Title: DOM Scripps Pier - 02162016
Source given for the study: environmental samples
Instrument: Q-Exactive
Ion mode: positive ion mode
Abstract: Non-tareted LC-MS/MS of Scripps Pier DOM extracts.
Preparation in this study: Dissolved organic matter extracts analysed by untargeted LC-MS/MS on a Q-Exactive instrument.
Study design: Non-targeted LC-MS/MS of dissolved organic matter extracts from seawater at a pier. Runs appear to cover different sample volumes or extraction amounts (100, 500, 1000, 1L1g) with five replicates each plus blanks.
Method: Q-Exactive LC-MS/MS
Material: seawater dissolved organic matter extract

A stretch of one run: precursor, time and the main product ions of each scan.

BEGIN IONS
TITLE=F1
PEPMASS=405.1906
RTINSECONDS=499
405.1888 999
387.2236 125
387.1760 204
369.2084 84
359.1856 122
345.1696 91
341.2122 95
327.1600 108
313.1792 79
281.1536 85
267.1382 78
171.1171 81
159.1170 82
157.1016 79
147.0807 84
135.0804 106
133.1014 92
121.1013 97
119.0858 109
107.0858 123
93.0701 90
81.0702 87
END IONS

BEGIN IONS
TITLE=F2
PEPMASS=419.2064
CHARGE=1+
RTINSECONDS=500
419.2118 999
401.1926 306
355.1911 181
341.1744 173
323.1639 208
313.1792 175
175.1117 199
161.0964 155
159.1170 161
151.0758 166
149.0235 430
145.1013 165
135.0804 169
123.0806 164
121.1015 175
119.0859 185
111.0806 161
107.0858 278
95.0494 189
93.0701 205
85.1013 201
81.0701 177
END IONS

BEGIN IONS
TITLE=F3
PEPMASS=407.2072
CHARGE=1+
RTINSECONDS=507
407.2119 999
389.1941 395
357.1693 299
329.1752 318
311.1638 324
283.1697 315
269.1538 290
224.1077 376
185.1329 283
157.1017 270
149.0963 290
145.1020 325
133.1017 319
123.0803 309
119.0858 346
109.1011 278
109.0650 341
107.0859 378
105.0703 305
95.0855 336
93.0701 272
81.0701 289
END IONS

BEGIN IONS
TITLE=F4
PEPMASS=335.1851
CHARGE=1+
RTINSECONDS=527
335.1837 999
317.2108 139
317.1743 293
303.1585 354
299.1632 148
289.1791 165
275.1644 162
271.1693 195
257.1534 178
243.1381 142
215.1436 217
197.1324 116
191.1068 120
187.1121 120
173.1327 128
171.1167 125
161.0966 116
145.1013 141
135.0803 118
121.1012 126
119.0857 127
107.0857 141
END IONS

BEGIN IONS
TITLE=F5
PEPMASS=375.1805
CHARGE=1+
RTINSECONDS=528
375.1777 999
357.2072 328
357.1689 222
343.1538 182
339.1958 147
329.1753 204
315.1588 170
311.2003 163
311.1631 144
297.1475 217
283.1687 155
183.1165 160
171.1172 150
159.1172 164
157.1013 170
145.1012 141
135.0805 153
133.1015 163
119.0857 139
109.0652 151
107.0855 152
95.0857 159
END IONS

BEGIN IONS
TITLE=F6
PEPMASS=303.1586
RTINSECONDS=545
303.1576 999
285.1842 270
285.1482 405
271.1327 150
257.1535 537
243.1380 289
239.1439 168
229.1582 166
229.1222 155
211.1486 169
201.1273 157
197.1325 202
187.1119 151
183.1169 144
171.1171 171
169.1011 147
159.1171 151
157.1013 175
119.0855 156
107.0855 134
95.0855 171
81.0701 128
END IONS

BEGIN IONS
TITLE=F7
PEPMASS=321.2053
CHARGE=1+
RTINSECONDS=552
321.2042 999
303.1950 142
303.1584 161
289.1432 120
275.2002 207
261.1484 126
259.2059 99
257.1903 150
243.1383 103
229.1230 84
215.1431 91
201.1281 114
189.1274 85
187.1121 110
159.1169 101
145.1016 104
133.1012 93
121.1015 99
119.0856 101
107.0857 105
105.0698 85
95.0857 115
END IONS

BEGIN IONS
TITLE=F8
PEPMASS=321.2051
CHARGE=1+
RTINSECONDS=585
321.2045 999
303.1957 202
289.1798 117
289.1433 78
285.1855 103
275.2009 161
261.1848 128
261.1489 77
257.1896 79
243.1745 80
243.1381 77
173.1328 90
159.1172 102
147.1171 94
145.1012 99
133.1013 122
121.1014 130
119.0858 113
107.0857 131
95.0857 118
93.0700 87
81.0702 87
END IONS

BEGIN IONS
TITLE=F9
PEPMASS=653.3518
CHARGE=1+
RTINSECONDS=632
653.3494 999
465.2479 57
451.2314 91
225.1092 166
171.1180 66
161.0964 63
159.1180 78
157.1019 77
149.0967 75
147.1178 75
135.1172 80
135.0803 94
133.1008 75
125.0963 73
121.1014 91
119.0860 100
109.1010 76
109.0654 87
107.0854 76
95.0858 117
93.0699 69
81.0703 74
END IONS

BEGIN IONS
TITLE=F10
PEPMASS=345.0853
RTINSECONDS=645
345.0857 493
314.2404 110
278.2196 999
277.2164 76
250.2248 149
232.2145 43
121.1012 44
95.0856 50
END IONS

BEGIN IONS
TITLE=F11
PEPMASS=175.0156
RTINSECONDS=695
175.0157 999
119.0856 66
116.9678 63
97.8689 60
95.0493 110
END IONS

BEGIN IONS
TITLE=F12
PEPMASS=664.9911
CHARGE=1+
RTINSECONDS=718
583.0671 66
503.1420 71
380.9691 188
299.0426 41
221.1322 250
220.1245 77
212.9735 44
198.9940 999
197.9997 41
196.9961 461
149.0963 55
118.0781 68
END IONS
